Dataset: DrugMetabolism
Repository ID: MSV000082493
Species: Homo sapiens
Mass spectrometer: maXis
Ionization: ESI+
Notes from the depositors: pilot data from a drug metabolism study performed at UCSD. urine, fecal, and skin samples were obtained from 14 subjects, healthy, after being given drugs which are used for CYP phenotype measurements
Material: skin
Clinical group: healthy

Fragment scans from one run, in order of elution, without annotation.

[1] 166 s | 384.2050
127.0761 4; 128.0609 5; 130.0847 7; 133.0825 7; 135.0764 5; 137.0942 5; 145.0631 5; 166.0876 6; 167.0633 4; 177.1104 5; 185.0555 5; 186.9701 5; 191.1384 6; 203.0690 5; 207.0280 6; 232.1289 8; 281.0135 5; 283.0515 6; 296.0496 6; 307.1476 5; 310.0916 4; 310.1994 6; 352.0266 5; 361.0285 5; 381.1854 6; 382.1945 5; 382.2707 4; 384.2053 100

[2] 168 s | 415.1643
121.0279 2; 133.0772 2; 161.1345 2; 183.0302 2; 193.0472 2; 195.0988 2; 208.2392 2; 209.0476 10; 211.0908 2; 227.0573 28; 227.0920 2; 228.0584 2; 245.0687 52; 246.0729 2; 247.0769 3; 256.1546 2; 257.1385 2; 261.0400 3; 263.0810 67; 264.0878 2; 278.0368 2; 281.0873 5; 306.3412 2; 312.1286 2; 319.1208 2; 405.7092 2; 413.2138 12; 415.1625 100

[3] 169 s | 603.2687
209.0417 3; 233.0712 2; 245.0687 14; 261.1096 3; 263.0792 12; 264.0856 3; 291.1182 12; 292.1271 2; 301.0949 2; 307.1507 2; 337.0999 6; 365.1330 7; 415.1644 100; 416.1674 22; 417.1658 4; 433.1703 7; 542.1292 2; 569.2108 2; 600.3957 3

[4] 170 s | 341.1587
127.0348 7; 139.0372 7; 141.0471 7; 153.0488 6; 153.0884 6; 155.0241 5; 163.0725 30; 167.0684 5; 169.0464 100; 170.0552 85; 171.0610 12; 181.0506 4; 184.0762 4; 191.0650 5; 195.0742 5; 207.0365 5; 213.1807 4; 232.1015 5; 245.1207 4; 254.2119 5; 264.1267 5; 291.1269 6; 300.9909 5; 334.8392 10; 339.1166 9; 339.1538 5; 339.1840 7; 341.1594 26

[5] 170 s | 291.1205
86.0610 6; 119.0801 6; 123.0437 5; 123.1110 4; 130.0473 4; 131.0429 5; 132.0408 6; 137.0916 4; 153.0533 3; 163.1081 6; 169.1179 4; 170.1435 3; 179.0784 7; 183.0677 8; 195.0662 7; 208.1012 10; 209.1307 6; 211.0670 7; 212.9823 4; 221.0851 8; 232.9934 5; 244.1480 4; 246.9691 4; 250.0864 4; 255.1255 4; 263.0788 6; 284.1409 6; 291.1198 100

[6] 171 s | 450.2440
89.0569 6; 101.0530 2; 138.0596 3; 144.0784 3; 151.0365 3; 166.0912 5; 197.0700 2; 210.1160 7; 232.1288 3; 239.1248 2; 265.1385 3; 269.0398 4; 279.0945 3; 283.1784 2; 302.1236 2; 322.1323 2; 345.1537 3; 360.0831 2; 369.1516 3; 377.0128 2; 385.0856 2; 391.2509 2; 412.2075 2; 416.1845 2; 447.2327 6; 447.7317 5; 448.2569 3; 450.2446 100

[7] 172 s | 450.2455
89.0543 100; 111.0677 13; 124.0802 19; 133.0811 71; 134.0945 12; 142.0890 11; 155.0965 45; 164.1074 13; 173.0792 12; 175.0928 10; 177.1111 54; 192.1438 12; 194.1655 10; 199.1237 45; 222.0141 12; 243.1326 12; 265.1935 12; 273.0684 12; 275.0808 20; 328.0898 11; 361.1966 12; 378.0276 11; 412.1027 10; 435.3850 12; 447.7423 12; 448.2196 16; 448.2692 10; 450.2462 57

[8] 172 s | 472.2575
89.0533 5; 155.0979 4; 175.1530 2; 177.1105 2; 178.1149 4; 193.0823 3; 221.1355 5; 232.1285 3; 233.0845 2; 261.1101 4; 265.1352 3; 266.1488 2; 284.1391 2; 293.1259 3; 297.1446 3; 335.1083 3; 336.9135 2; 340.1033 3; 361.1073 3; 389.6806 3; 435.8425 4; 461.2681 7; 462.2814 2; 469.2616 10; 469.7585 9; 470.2448 6; 470.7370 4; 472.2593 100

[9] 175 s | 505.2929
89.0554 54; 117.0837 10; 133.0830 69; 134.0888 11; 135.0936 17; 144.0762 42; 166.0886 100; 177.1152 35; 179.1156 10; 188.0995 32; 202.0379 10; 210.1181 18; 212.1698 14; 221.1335 12; 232.1322 14; 233.0758 44; 254.1407 15; 293.1340 11; 295.1538 13; 314.1383 10; 327.1927 12; 330.2140 13; 335.1039 12; 337.0943 16; 392.1193 12; 503.2274 11; 503.3009 12; 505.2987 18

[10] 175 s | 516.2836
109.0961 4; 133.0928 6; 135.1135 3; 137.0915 6; 143.0826 3; 145.0442 5; 149.1282 6; 151.1080 4; 165.0163 3; 166.0890 4; 188.1020 5; 191.1448 11; 193.1548 11; 209.1528 14; 211.1676 18; 232.1303 3; 233.0796 8; 303.1074 3; 305.1360 5; 307.1046 5; 307.1541 4; 421.1657 3; 437.1953 3; 468.0807 4; 486.9014 5; 513.2754 7; 513.7926 8; 516.2850 100

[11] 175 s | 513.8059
103.0331 31; 109.0990 26; 133.0825 22; 144.0770 16; 151.1035 40; 163.0852 19; 179.0021 16; 181.0581 18; 191.1423 100; 192.1393 31; 193.1570 20; 209.1526 74; 210.1129 25; 211.1678 44; 233.0796 54; 254.1443 25; 265.0057 22; 271.0844 20; 283.0258 24; 286.0018 16; 287.1170 21; 300.9938 18; 302.9823 17; 310.1325 20; 372.6938 16; 460.3931 16; 505.7941 22; 511.2266 17

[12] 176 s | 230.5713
105.0294 100; 106.0343 7; 145.0158 8; 149.0577 26; 150.0610 9; 151.0618 3; 160.9888 12; 163.0263 14; 178.9999 24; 181.0362 6; 197.0102 43; 207.0524 20; 209.0511 3; 212.1016 4; 215.0219 47; 216.0246 2; 217.0381 2; 217.0620 3; 225.0610 14; 226.0667 4

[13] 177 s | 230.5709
105.0291 100; 106.0317 6; 145.0166 4; 149.0565 34; 150.0592 7; 160.9881 11; 163.0264 13; 178.9722 3; 178.9990 23; 181.0372 3; 183.1326 2; 191.1075 2; 197.0121 36; 198.0158 4; 199.0472 2; 203.1080 2; 207.0515 17; 215.0208 55; 216.0234 4; 225.0639 10; 226.0704 3

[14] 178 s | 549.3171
233.0774 10; 337.1047 100; 337.1593 3; 338.1059 15

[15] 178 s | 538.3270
89.0542 92; 133.0689 73; 133.0870 100; 134.0978 47; 177.1082 56; 178.1063 48; 183.1212 48; 193.0773 47; 230.0701 66; 233.0784 90; 285.0431 50; 309.1336 48; 325.1962 56; 329.0973 50; 337.1071 87; 340.1355 50; 341.2414 47; 365.1331 63; 367.1498 52; 369.1678 50; 419.1384 48; 421.1591 48; 422.1626 53; 464.0343 52; 477.2352 79; 505.3715 48; 535.2790 71; 535.7864 47

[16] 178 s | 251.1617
93.0666 8; 158.0554 7; 173.0947 6; 186.0871 9; 194.0790 5; 201.0323 5; 205.0673 5; 205.1647 8; 206.0274 8; 211.0613 5; 215.1046 8; 224.9162 8; 226.9562 7; 229.0788 9; 229.0990 9; 247.0722 5; 251.1621 100

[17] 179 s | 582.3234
89.0554 4; 133.0804 4; 144.0749 4; 181.0483 5; 191.0431 3; 217.0808 3; 227.1293 3; 265.1453 4; 267.1348 4; 267.1651 3; 295.1703 5; 311.2619 3; 319.1628 3; 325.1701 4; 337.1037 10; 341.9865 3; 367.2124 3; 370.1609 4; 407.1679 4; 417.1548 3; 421.1550 9; 485.1941 3; 571.3389 7; 571.8233 3; 579.3167 8; 579.8421 9; 580.3445 5; 582.3249 100

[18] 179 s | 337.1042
99.0449 1; 106.0721 1; 112.0773 1; 122.0218 1; 123.0821 1; 131.0037 1; 153.0509 1; 154.0537 1; 165.1017 1; 173.1230 1; 183.0638 1; 207.1895 1; 233.0655 1; 247.0854 1; 308.9233 1; 334.4114 1; 335.1821 12; 337.1049 100

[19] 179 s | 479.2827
124.0788 5; 133.0777 5; 164.0764 5; 173.1399 5; 184.1029 5; 207.1021 5; 213.0775 5; 225.0821 6; 233.0763 5; 266.0689 5; 267.1447 6; 290.0916 6; 296.0434 5; 307.1469 7; 313.1310 5; 319.0992 6; 321.0685 5; 355.1145 8; 361.1873 5; 362.1558 5; 375.1313 5; 403.4905 5; 421.1222 5; 431.1263 6; 437.2225 5; 443.2127 6; 477.2371 12; 479.2804 100

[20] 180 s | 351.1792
99.0773 6; 113.0567 5; 123.1151 9; 183.0342 6; 189.0856 7; 196.0759 6; 207.1380 7; 208.0519 7; 209.0342 5; 224.0371 11; 235.0652 9; 235.0943 44; 236.0804 8; 242.9345 9; 246.0321 6; 253.0061 5; 277.1006 11; 290.0407 5; 293.1298 8; 294.1390 6; 303.0782 6; 306.1113 10; 309.9548 7; 311.0766 7; 314.1861 6; 349.1613 33; 349.1981 22; 351.1790 100

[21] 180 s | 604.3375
89.0546 13; 133.0825 30; 146.0928 9; 161.0947 10; 177.1120 40; 193.1211 8; 221.0869 9; 221.1342 24; 240.1056 9; 243.1507 14; 247.1400 9; 261.1096 17; 309.1991 9; 315.0687 9; 337.1079 28; 353.2456 10; 359.0378 8; 365.1394 15; 366.1729 9; 394.0398 8; 421.2451 8; 430.2469 8; 502.3103 13; 593.3518 16; 601.2763 10; 601.3238 22; 601.8186 10; 604.3362 100

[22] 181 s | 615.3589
163.0931 51; 176.0532 43; 191.0658 43; 210.1131 43; 225.7867 48; 248.1650 51; 255.1339 43; 265.1414 44; 266.1654 44; 277.1090 43; 283.1703 49; 298.6829 51; 305.1378 63; 333.1725 71; 335.1052 55; 337.0813 73; 348.1955 60; 351.2117 45; 363.2170 53; 365.1294 91; 417.0937 43; 417.1546 45; 418.1616 56; 443.1644 59; 478.5138 44; 569.2199 49; 584.3311 43; 613.3509 100

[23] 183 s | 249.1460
81.0641 2; 118.0481 3; 129.0473 11; 131.0882 2; 146.9834 3; 167.1117 3; 179.0649 3; 206.1164 3; 212.0687 2; 215.0236 3; 215.0416 3; 222.9944 3; 232.1256 2; 232.1706 2; 235.0653 2; 238.9382 2; 240.1013 2; 241.1267 3; 245.1172 4; 249.1457 100

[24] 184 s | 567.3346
211.1290 4; 244.0838 5; 248.0922 4; 250.1472 4; 275.0752 4; 285.0662 4; 337.0354 4; 337.1015 15; 338.1071 6; 339.1018 6; 353.1998 7; 358.1476 4; 387.0785 4; 399.1000 6; 413.6756 6; 420.0415 4; 428.0633 5; 433.2299 5; 433.2581 4; 439.9815 4; 442.1545 4; 530.2418 4; 536.2735 5; 537.3051 4; 564.2650 5; 565.2993 10; 565.3592 6; 567.3348 100

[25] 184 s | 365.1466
81.0651 22; 101.0813 26; 129.0137 27; 133.0622 21; 177.1060 29; 178.9952 40; 187.1126 21; 192.0903 28; 193.1600 29; 196.9524 31; 201.0456 34; 221.0716 27; 221.1170 23; 240.1046 22; 243.1023 34; 249.1018 22; 258.1779 23; 265.0870 26; 277.0668 23; 277.9233 24; 302.0610 22; 302.1136 25; 305.0951 41; 319.1692 32; 343.1021 27; 347.1855 40; 363.1782 100; 363.2181 60

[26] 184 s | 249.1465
119.0780 7; 121.0965 6; 131.0347 7; 142.9362 5; 179.0570 6; 190.1228 11; 191.0214 6; 193.0005 9; 199.0736 6; 201.8769 7; 205.0848 6; 208.0871 11; 209.1042 6; 219.0948 6; 226.0474 10; 227.9583 9; 233.1209 6; 233.1550 6; 239.9998 11; 249.1465 100

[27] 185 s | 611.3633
83.0505 5; 95.0404 7; 149.1313 10; 155.1043 5; 157.1001 8; 181.1219 6; 191.1386 5; 218.8843 6; 225.1573 6; 254.0683 5; 255.0519 8; 331.1842 5; 337.0968 20; 365.1412 7; 366.1448 5; 367.1752 7; 399.0714 8; 401.1482 5; 417.0850 7; 424.0490 5; 429.2551 5; 437.1261 7; 454.9818 7; 481.2746 6; 502.2208 5; 608.3511 7; 609.3152 15; 611.3629 100

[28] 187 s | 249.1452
101.0574 11; 109.0617 9; 129.0496 6; 129.0679 6; 157.0827 5; 184.0841 6; 204.0709 9; 204.0981 8; 205.0735 6; 211.0980 10; 213.1507 13; 214.1352 6; 215.0313 5; 233.0686 6; 243.0430 8; 249.1479 100

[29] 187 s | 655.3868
143.0570 5; 146.0799 5; 210.1190 6; 243.1212 5; 250.1141 6; 296.0921 5; 296.1309 6; 322.9364 6; 337.0636 7; 337.1052 77; 338.1086 100; 338.1595 8; 339.1077 18; 343.1039 6; 372.0211 5; 389.0406 8; 402.2435 5; 407.2129 6; 453.3323 5; 493.0108 6; 513.1678 6; 515.1532 5; 629.9802 6; 646.6956 6; 652.2895 6; 653.2138 8; 653.3007 6; 655.3837 66

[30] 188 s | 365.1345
143.0945 1; 148.0686 1; 166.0575 1; 167.1029 1; 175.1520 1; 197.0157 1; 219.1230 1; 225.1105 2; 230.0887 1; 232.1155 1; 234.0421 1; 235.0058 1; 243.1021 1; 249.1047 4; 249.1441 1; 250.1145 1; 252.1509 1; 287.1255 1; 293.0803 1; 303.2139 1; 307.1569 2; 311.2076 1; 317.1754 1; 345.2219 1; 349.2057 2; 363.1789 8; 363.2196 1; 365.1368 100

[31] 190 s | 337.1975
105.0278 3; 107.0819 3; 149.0556 5; 173.1229 4; 199.0563 3; 208.1007 4; 219.1142 3; 223.0385 4; 289.0943 3; 320.1488 4; 335.1822 28; 337.2009 100

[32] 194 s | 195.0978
109.0595 7; 113.9391 6; 137.0941 8; 138.9514 6; 141.9524 6; 157.0947 4; 170.9659 7; 195.1003 100

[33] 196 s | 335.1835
89.0541 3; 93.0637 2; 105.0327 1; 127.1453 1; 140.0658 2; 149.0539 4; 150.0671 2; 157.0479 2; 167.0578 2; 175.0726 1; 177.0231 2; 184.0748 2; 204.0549 2; 207.1325 2; 209.1234 2; 225.0484 2; 232.9598 2; 235.0962 2; 238.1440 1; 247.0606 2; 250.0855 2; 253.0136 2; 289.0814 1; 289.1411 2; 295.0716 2; 301.0926 2; 333.1712 5; 335.1827 100

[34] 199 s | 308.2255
99.0411 5; 101.0551 5; 106.0358 4; 123.0362 4; 143.0235 6; 151.1141 4; 153.0034 5; 164.0745 4; 168.0672 13; 171.0020 4; 177.0793 5; 181.0855 6; 186.2205 6; 193.1155 4; 196.9488 4; 205.1221 5; 229.0281 5; 246.1908 6; 248.0959 5; 251.1617 4; 270.0581 5; 272.8775 5; 277.1345 4; 289.0839 5; 290.2043 7; 293.1940 5; 306.1633 8; 308.2256 100

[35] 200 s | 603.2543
107.0580 3; 149.0957 3; 197.0109 3; 251.1624 3; 261.1090 19; 310.9766 3; 314.1473 3; 320.1843 3; 338.1005 3; 363.1360 3; 363.1996 10; 365.1352 100; 366.1390 19; 367.2520 3; 381.0978 3; 402.0771 3; 409.0876 3; 416.1620 3; 422.1706 4; 427.4931 3; 454.0779 3; 485.1488 4; 507.0489 3; 531.9974 3; 552.2775 4; 565.9698 5; 599.8318 3; 601.3419 3

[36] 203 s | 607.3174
85.0534 3; 125.1024 5; 127.1084 4; 161.1283 3; 203.1037 3; 246.0962 3; 251.0969 4; 262.1106 3; 285.1000 3; 287.1163 7; 287.1493 4; 313.0944 4; 349.1614 5; 351.1814 5; 365.1375 35; 366.1415 26; 367.1392 4; 367.1883 7; 369.1952 25; 370.1926 10; 371.1826 4; 373.1884 4; 387.2075 100; 388.2065 14; 411.1989 4; 448.5292 3; 605.3392 6; 607.3173 57

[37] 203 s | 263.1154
261.0719 3; 261.1098 100; 261.1877 3; 263.1133 25

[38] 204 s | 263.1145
145.0355 2; 149.0019 2; 206.0898 2; 234.1017 2; 241.0129 2; 261.1092 100; 263.1146 28

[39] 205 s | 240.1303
105.0291 25; 117.0869 12; 123.0410 2; 163.0733 100; 164.0757 8

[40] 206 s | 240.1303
105.0294 23; 117.0870 13; 123.0403 3; 163.0731 100; 164.0771 9

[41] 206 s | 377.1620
105.0337 3; 106.0334 3; 109.0977 4; 125.0902 6; 145.0678 4; 149.0156 4; 149.0550 18; 151.0695 3; 183.0856 4; 197.0795 11; 198.0817 4; 206.0806 4; 232.0707 3; 258.0997 100; 258.1650 3; 259.0876 4; 259.1029 4; 261.1079 4; 261.1411 3; 265.1311 3; 295.0848 7; 296.0813 3; 311.0594 4; 320.1736 3; 329.0726 3; 345.2119 4; 367.0789 4; 375.1925 5

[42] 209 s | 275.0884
105.0389 5; 123.0710 7; 146.0232 6; 165.0616 9; 199.0262 6; 219.0551 6; 221.1848 7; 230.1149 6; 244.0996 7; 247.1023 7; 255.2521 5; 275.0874 100

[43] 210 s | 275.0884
79.0538 4; 95.0809 5; 105.0297 3; 113.9648 5; 151.1444 4; 157.0798 5; 157.1213 4; 163.0821 5; 166.0491 6; 169.0749 3; 171.0426 5; 175.1012 6; 178.0749 6; 190.9587 4; 200.0956 4; 201.0945 6; 207.0425 4; 210.0812 6; 225.0510 4; 229.9307 4; 232.1320 3; 237.1841 5; 257.0662 3; 264.0989 3; 275.0887 100

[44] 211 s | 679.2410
149.0520 7; 166.9793 4; 173.0911 7; 199.1545 4; 200.1306 5; 283.1642 6; 292.1657 4; 315.1988 6; 337.1041 60; 338.1096 17; 340.0274 4; 353.1061 4; 358.1233 4; 365.1343 100; 366.1398 37; 367.2267 4; 387.0533 4; 427.1658 4; 489.2519 4; 531.1099 4; 531.5322 4; 546.0977 4; 560.1571 5; 577.2953 5; 585.1752 4; 622.3243 4; 676.3338 6; 677.4291 9

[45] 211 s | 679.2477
133.0852 3; 187.0718 3; 211.1051 4; 215.0904 3; 218.2127 3; 233.0859 3; 284.1564 5; 295.0224 3; 335.1872 3; 337.1036 49; 338.1087 13; 353.2248 4; 363.1559 3; 365.1366 100; 366.1401 14; 367.1500 4; 369.2963 3; 371.0920 3; 387.6581 3; 454.2184 3; 479.2934 3; 482.7393 3; 502.5520 3; 535.3231 3; 587.2188 3; 643.3500 5; 661.3429 3; 677.4008 5

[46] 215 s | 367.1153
105.0313 3; 155.1024 2; 178.9950 3; 187.0643 3; 227.0360 2; 244.1031 3; 245.2016 2; 268.9258 2; 281.0954 2; 291.9826 2; 309.1777 2; 311.2134 2; 331.1691 2; 333.1084 2; 365.1368 100; 365.1884 6; 365.2293 5; 367.1122 30

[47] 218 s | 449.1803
81.0618 4; 93.0645 4; 139.1118 3; 149.0199 8; 149.0560 14; 175.1555 4; 193.0777 5; 195.1264 5; 249.1407 4; 261.0357 4; 281.1241 5; 291.1729 5; 309.1560 4; 333.0990 10; 349.1779 4; 364.6536 4; 366.0979 4; 386.2782 5; 391.1430 4; 393.0877 9; 411.0840 4; 427.1921 4; 430.2488 4; 444.0761 4; 446.2745 10; 447.1089 4; 447.2445 12; 449.1801 100

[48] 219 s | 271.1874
105.0297 6; 107.0811 6; 129.0877 6; 133.1092 4; 151.0003 6; 163.9800 5; 167.0537 4; 195.1287 6; 207.1138 4; 210.9724 5; 211.1061 4; 211.1723 7; 216.0247 5; 220.1194 6; 234.2047 5; 240.1228 4; 241.1148 5; 246.9707 6; 251.1978 4; 253.2074 6; 263.0645 6; 269.1961 5; 271.1878 100

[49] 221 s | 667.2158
337.1063 45; 338.1074 14; 339.1148 4; 351.2133 3; 353.0996 100; 354.1038 25; 355.1031 5

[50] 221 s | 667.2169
146.1008 2; 196.1193 3; 229.1607 3; 248.1270 3; 260.1315 3; 263.1331 3; 335.1884 4; 337.1038 51; 338.1063 9; 339.1231 3; 351.1888 3; 351.2351 3; 352.1003 2; 353.1009 100; 353.2296 4; 354.1003 20; 355.1099 8; 370.1698 3; 384.0170 2; 477.2689 2; 482.6997 2; 537.2497 3; 567.1673 3; 585.5472 3; 591.1118 2; 627.0036 3; 665.3980 3; 665.4525 4

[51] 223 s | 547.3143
177.0959 5; 199.0893 4; 206.1217 5; 217.1400 5; 231.1235 9; 233.0788 8; 233.1190 7; 237.1318 4; 265.1575 6; 265.1760 5; 293.1262 5; 325.0252 5; 337.1040 100; 338.1055 19; 369.2314 8; 373.2228 15; 387.2435 8; 388.0207 5; 401.2140 6; 421.2093 6; 488.9108 6; 499.1518 5; 501.5722 8; 511.2762 5; 520.2739 7; 529.2969 10; 535.1284 5; 545.3475 16
